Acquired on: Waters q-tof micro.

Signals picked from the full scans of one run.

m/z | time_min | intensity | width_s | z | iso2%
814.542 | 5.07 | 2.2e3 | 1 | 1 | 37
812.536 | 5.07 | 4.4e3 | 8 | - | -
842.572 | 5.07 | 2.5e3 | 3 | 1 | -
832.652 | 5.07 | 1.9e3 | 3 | - | -
149.024 | 5.07 | 1.9e3 | 4 | - | -
818.615 | 5.07 | 1.5e3 | 3 | - | -
890.589 | 5.07 | 1.5e3 | 2 | 1 | -
798.595 | 5.07 | 7.5e3 | 1 | - | -
846.605 | 5.07 | 4.0e3 | 3 | - | -
793.582 | 5.07 | 1.7e3 | 3 | - | -
762.528 | 5.07 | 1.5e3 | 3 | 1 | -
864.565 | 5.08 | 2.5e3 | 2 | 1 | 24
813.539 | 5.08 | 2.6e3 | 7 | - | -
789.614 | 5.08 | 1.4e3 | 4 | - | -
837.561 | 5.09 | 1.8e3 | 4 | - | -
847.598 | 5.09 | 1.4e3 | 3 | - | -
1155.373 | 5.09 | 1.3e3 | 1 | - | -
836.576 | 5.09 | 6.3e3 | 1 | - | -
848.652 | 5.09 | 6.8e3 | 3 | 1 | -
781.592 | 5.09 | 6.3e3 | 3 | - | -
706.537 | 5.09 | 1.8e3 | 5 | 1 | -
888.647 | 5.10 | 8.5e3 | 2 | 1 | -
844.619 | 5.10 | 5.2e3 | 3 | 1 | -
804.649 | 5.10 | 2.0e3 | 1 | - | -
1141.381 | 5.10 | 1.8e3 | 1 | - | -
1155.879 | 5.10 | 1.5e3 | 2 | - | -
765.575 | 5.10 | 1.8e3 | 2 | - | -
764.542 | 5.10 | 1.7e3 | 4 | - | -
1142.386 | 5.10 | 2.2e3 | 3 | 2 | -
747.260 | 5.10 | 2.0e3 | 4 | 1 | -
756.575 | 5.11 | 1.0e4 | 2 | - | -
818.601 | 5.11 | 8.8e3 | 3 | 1 | -
810.634 | 5.11 | 5.9e3 | 4 | 1 | -
837.592 | 5.11 | 2.6e3 | 1 | - | -
747.113 | 5.11 | 2.6e3 | 4 | - | -
1128.369 | 5.11 | 2.0e3 | 2 | - | -
1129.885 | 5.11 | 1.4e3 | 1 | - | -
747.535 | 5.11 | 1.4e3 | 4 | - | -
766.561 | 5.12 | 2.3e3 | 1 | - | -
1142.877 | 5.12 | 1.4e3 | 3 | - | -
516.514 | 5.12 | 5.6e3 | 3 | 1 | -
1126.046 | 5.12 | 4.6e3 | 3 | 1 | -
1115.379 | 5.12 | 2.5e3 | 3 | 2 | -
613.554 | 5.12 | 1.8e3 | 3 | - | -
702.544 | 5.12 | 1.8e3 | 1 | 1 | -
721.023 | 5.12 | 9.0e3 | 2 | 1 | -
653.549 | 5.12 | 3.8e3 | 2 | 1 | 33
810.565 | 5.12 | 3.1e3 | 4 | 1 | -
392.779 | 5.12 | 1.4e3 | 4 | - | -
816.555 | 5.13 | 9.2e3 | 4 | 1 | -
1128.381 | 5.13 | 2.9e3 | 3 | 2 | -
863.631 | 5.13 | 3.6e3 | 3 | - | -
721.521 | 5.13 | 1.7e3 | 3 | 2 | -
1141.383 | 5.14 | 2.0e3 | 2 | 2 | -
550.626 | 5.14 | 2.0e3 | 3 | - | -
702.553 | 5.14 | 2.0e3 | 2 | - | -
804.669 | 5.14 | 1.6e3 | 3 | - | -
809.612 | 5.14 | 1.5e3 | 1 | - | -
759.556 | 5.14 | 5.5e3 | 2 | - | -
1141.899 | 5.14 | 2.3e3 | 4 | - | -
834.586 | 5.14 | 1.9e3 | 2 | - | -
820.582 | 5.14 | 1.7e3 | 2 | - | -
862.627 | 5.14 | 6.6e3 | 5 | - | -
836.576 | 5.14 | 5.3e3 | 2 | 1 | -
817.548 | 5.14 | 2.4e3 | 2 | - | -
914.663 | 5.14 | 2.0e3 | 3 | 1 | -
810.573 | 5.15 | 3.6e3 | 3 | - | -
808.577 | 5.15 | 3.0e3 | 1 | - | -
886.628 | 5.15 | 2.2e3 | 6 | - | -
766.522 | 5.15 | 1.5e3 | 1 | - | -
746.459 | 5.15 | 1.5e3 | 1 | - | -
718.534 | 5.16 | 3.9e3 | 5 | - | -
804.590 | 5.16 | 1.1e4 | 4 | 1 | 19
629.550 | 5.16 | 9.7e3 | 3 | 1 | 14
836.561 | 5.16 | 3.7e3 | 2 | - | -
814.545 | 5.16 | 2.7e3 | 3 | - | -
718.546 | 5.16 | 6.2e3 | 3 | - | -
605.543 | 5.16 | 1.6e3 | 3 | - | -
800.551 | 5.17 | 1.0e4 | 3 | 1 | 18
876.591 | 5.17 | 4.5e3 | 3 | 1 | -
781.579 | 5.17 | 6.4e3 | 4 | - | -
637.556 | 5.17 | 3.1e3 | 3 | - | -
687.576 | 5.17 | 1.6e3 | 3 | 1 | -
686.573 | 5.17 | 3.4e3 | 3 | 1 | 17
361.274 | 5.17 | 2.9e3 | 3 | - | -
834.644 | 5.17 | 2.4e3 | 1 | - | -
510.295 | 5.17 | 1.5e3 | 3 | - | -
617.544 | 5.17 | 1.4e3 | 3 | - | -
660.557 | 5.18 | 1.2e4 | 3 | 1 | 16
634.540 | 5.18 | 6.9e3 | 2 | 1 | 11
392.292 | 5.18 | 6.8e3 | 3 | 1 | -
611.542 | 5.18 | 6.5e3 | 6 | 1 | -
808.589 | 5.18 | 6.1e3 | 3 | 1 | -
484.282 | 5.18 | 4.0e3 | 3 | 1 | -
643.529 | 5.18 | 3.5e3 | 3 | - | -
617.510 | 5.18 | 2.1e3 | 2 | - | -
805.587 | 5.18 | 3.4e3 | 2 | - | -
655.569 | 5.20 | 1.5e3 | 4 | 1 | -
692.551 | 5.20 | 1.4e3 | 2 | - | -
706.541 | 5.20 | 1.2e4 | 3 | 1 | -
390.277 | 5.20 | 3.8e3 | 4 | - | -
793.573 | 5.20 | 3.3e3 | 2 | - | -
762.528 | 5.20 | 2.4e3 | 5 | - | -
827.636 | 5.20 | 1.2e4 | 9 | 1 | 10
665.507 | 5.20 | 3.4e3 | 3 | 1 | -
902.590 | 5.20 | 1.5e3 | 4 | - | -
776.597 | 5.21 | 2.3e3 | 2 | - | -
746.501 | 5.21 | 2.1e3 | 1 | - | -
862.606 | 5.21 | 1.9e3 | 4 | - | -
436.283 | 5.21 | 1.7e3 | 4 | - | -
820.619 | 5.21 | 7.2e3 | 5 | - | -
755.557 | 5.21 | 6.9e3 | 3 | - | -
750.542 | 5.21 | 5.1e3 | 5 | 1 | -
850.573 | 5.21 | 4.3e3 | 3 | 1 | -
523.473 | 5.21 | 3.6e3 | 2 | - | -
736.547 | 5.21 | 1.4e3 | 3 | - | -
561.525 | 5.21 | 9.7e3 | 4 | 1 | 11
591.535 | 5.21 | 8.5e3 | 2 | 1 | -
364.262 | 5.21 | 7.8e3 | 3 | 1 | -
462.298 | 5.21 | 5.3e3 | 4 | 1 | -
563.466 | 5.21 | 3.1e3 | 2 | - | -
314.281 | 5.21 | 1.8e3 | 1 | - | -
558.510 | 5.21 | 1.7e3 | 2 | - | -
816.588 | 5.21 | 1.4e3 | 1 | - | -
285.243 | 5.22 | 4.0e3 | 3 | 1 | -
579.441 | 5.22 | 1.4e3 | 1 | - | -
740.497 | 5.22 | 3.0e3 | 2 | 1 | -
553.536 | 5.22 | 1.6e3 | 4 | - | -
862.585 | 5.22 | 1.4e3 | 2 | - | -
747.519 | 5.22 | 1.4e3 | 2 | - | -
681.482 | 5.22 | 1.4e3 | 2 | 1 | -
853.653 | 5.23 | 5.2e3 | 4 | - | -
822.650 | 5.23 | 3.3e3 | 2 | - | -
940.687 | 5.23 | 1.5e3 | 1 | - | -
549.488 | 5.23 | 1.1e4 | 3 | 1 | -
814.552 | 5.23 | 1.9e3 | 1 | - | -
311.259 | 5.23 | 1.2e4 | 3 | 1 | -
584.526 | 5.23 | 1.1e4 | 3 | 1 | 11
313.275 | 5.23 | 9.9e3 | 4 | 1 | -
339.290 | 5.23 | 9.4e3 | 5 | 1 | -
797.623 | 5.23 | 8.0e3 | 1 | - | -
846.605 | 5.23 | 5.3e3 | 3 | 1 | -
567.501 | 5.23 | 2.6e3 | 2 | 1 | -
593.514 | 5.23 | 2.3e3 | 3 | - | -
612.550 | 5.23 | 2.1e3 | 2 | 1 | -
783.563 | 5.23 | 1.8e3 | 2 | - | -
610.542 | 5.24 | 9.9e3 | 4 | - | -
852.648 | 5.24 | 9.3e3 | 4 | - | -
605.455 | 5.24 | 8.2e3 | 2 | 1 | 17
575.506 | 5.24 | 6.2e3 | 4 | 1 | -
838.554 | 5.24 | 2.1e3 | 5 | 1 | -
832.619 | 5.24 | 1.9e3 | 3 | 1 | -
718.573 | 5.24 | 1.8e3 | 2 | - | -
785.584 | 5.24 | 8.4e3 | 3 | - | -
524.540 | 5.24 | 5.8e3 | 3 | 1 | -
874.624 | 5.24 | 1.4e3 | 4 | 1 | -
615.497 | 5.24 | 1.2e4 | 3 | 1 | 13
848.648 | 5.24 | 7.7e3 | 2 | - | -
631.470 | 5.24 | 7.1e3 | 2 | 1 | -
842.607 | 5.24 | 2.1e3 | 2 | - | -
102.128 | 5.24 | 2.0e3 | 3 | - | -
812.535 | 5.24 | 1.8e3 | 3 | - | -
808.611 | 5.24 | 1.5e3 | 2 | - | -
850.644 | 5.25 | 2.5e3 | 2 | - | -
721.508 | 5.25 | 2.2e3 | 3 | - | -
806.594 | 5.25 | 1.7e3 | 2 | - | -
849.656 | 5.25 | 4.3e3 | 2 | - | -
149.024 | 5.25 | 2.2e3 | 8 | - | -
338.343 | 5.25 | 2.1e3 | 6 | - | -
844.622 | 5.25 | 1.7e3 | 1 | - | -
633.476 | 5.25 | 1.4e3 | 2 | - | -
802.574 | 5.26 | 4.3e3 | 2 | - | -
853.579 | 5.26 | 2.5e3 | 1 | - | -
731.576 | 5.26 | 2.1e3 | 6 | - | -
706.577 | 5.26 | 1.6e3 | 1 | - | -
912.645 | 5.26 | 1.6e3 | 3 | 1 | -
852.589 | 5.26 | 6.6e3 | 3 | - | -
776.554 | 5.26 | 4.8e3 | 3 | 1 | -
718.558 | 5.26 | 1.7e3 | 2 | - | -
563.533 | 5.26 | 1.4e3 | 3 | - | -
886.627 | 5.26 | 3.9e3 | 2 | - | -
825.654 | 5.26 | 3.5e3 | 4 | - | -
904.605 | 5.26 | 3.2e3 | 2 | 1 | -
828.571 | 5.26 | 3.2e3 | 1 | - | -
895.572 | 5.26 | 1.9e3 | 2 | - | -
878.588 | 5.27 | 9.0e3 | 3 | - | -
788.536 | 5.27 | 2.4e3 | 2 | - | -
811.102 | 5.27 | 1.9e3 | 1 | - | -
854.587 | 5.27 | 1.6e3 | 3 | 1 | -
783.574 | 5.27 | 1.6e3 | 2 | - | -
613.558 | 5.27 | 1.5e3 | 3 | - | -
760.575 | 5.27 | 4.0e3 | 2 | - | -
821.585 | 5.27 | 2.5e3 | 2 | - | -
842.591 | 5.27 | 2.2e3 | 8 | - | -
824.598 | 5.27 | 2.0e3 | 3 | - | -
872.685 | 5.27 | 1.7e3 | 3 | - | -
867.654 | 5.27 | 1.6e3 | 4 | - | -
743.583 | 5.27 | 1.4e3 | 2 | - | -
705.560 | 5.28 | 1.0e4 | 7 | 1 | -
821.596 | 5.28 | 3.3e3 | 2 | - | -
